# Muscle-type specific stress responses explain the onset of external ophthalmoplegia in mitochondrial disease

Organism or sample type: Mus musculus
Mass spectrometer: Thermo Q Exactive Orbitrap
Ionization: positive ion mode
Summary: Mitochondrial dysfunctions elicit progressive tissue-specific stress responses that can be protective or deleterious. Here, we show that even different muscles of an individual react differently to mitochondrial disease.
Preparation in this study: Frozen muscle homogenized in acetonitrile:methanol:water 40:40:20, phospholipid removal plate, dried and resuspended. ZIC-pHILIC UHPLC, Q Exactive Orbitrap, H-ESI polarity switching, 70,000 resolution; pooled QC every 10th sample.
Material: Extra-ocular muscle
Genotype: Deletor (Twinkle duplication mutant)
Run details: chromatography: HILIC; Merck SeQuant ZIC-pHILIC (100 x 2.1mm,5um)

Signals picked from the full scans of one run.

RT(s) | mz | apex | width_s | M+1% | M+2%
135 | 510.318 | 4.9e5 | 12 | - | -
135 | 225.221 | 3.9e5 | 10 | - | -
135 | 358.331 | 3.8e5 | 16 | - | -
135 | 254.256 | 3.7e5 | 14 | - | -
135 | 321.315 | 3.6e5 | 9 | - | -
135 | 69.070 | 3.5e5 | 15 | - | -
135 | 315.204 | 3.4e5 | 10 | - | -
135 | 570.458 | 3.3e5 | 12 | - | -
135 | 411.310 | 3.2e5 | 7 | - | -
135 | 249.221 | 3.1e5 | 9 | - | -
135 | 83.085 | 2.7e5 | 12 | - | -
135 | 356.316 | 2.7e5 | 9 | - | -
135 | 305.247 | 2.2e5 | 10 | - | -
135 | 118.065 | 2.1e5 | 8 | - | -
136 | 315.253 | 1.9e6 | 15 | 23 | -
136 | 332.279 | 1.2e6 | 20 | - | -
136 | 323.258 | 1.1e6 | 19 | - | -
136 | 282.251 | 9.7e5 | 23 | - | -
136 | 257.211 | 8.9e5 | 15 | - | -
136 | 246.152 | 5.0e5 | 8 | - | -
136 | 468.389 | 4.2e5 | 13 | - | -
136 | 352.248 | 4.0e5 | 14 | - | -
136 | 362.281 | 3.9e5 | 9 | - | -
136 | 470.332 | 3.5e5 | 5 | - | -
136 | 303.217 | 3.4e5 | 12 | - | -
136 | 261.221 | 3.1e5 | 9 | - | -
137 | 267.195 | 2.1e6 | 15 | 22 | -
137 | 317.269 | 2.0e6 | 13 | - | -
137 | 283.263 | 2.0e6 | 23 | - | -
137 | 450.379 | 1.9e6 | 16 | 26 | -
137 | 311.222 | 1.9e6 | 19 | 26 | -
137 | 430.243 | 1.8e6 | 16 | 22 | -
137 | 328.284 | 1.7e6 | 21 | - | -
137 | 277.216 | 1.6e6 | 17 | 22 | -
137 | 420.332 | 1.6e6 | 17 | - | -
137 | 375.311 | 1.5e6 | 20 | - | -
137 | 309.206 | 1.5e6 | 20 | - | -
137 | 358.259 | 1.4e6 | 20 | - | -
137 | 271.190 | 1.3e6 | 13 | - | -
137 | 299.222 | 1.3e6 | 15 | - | -
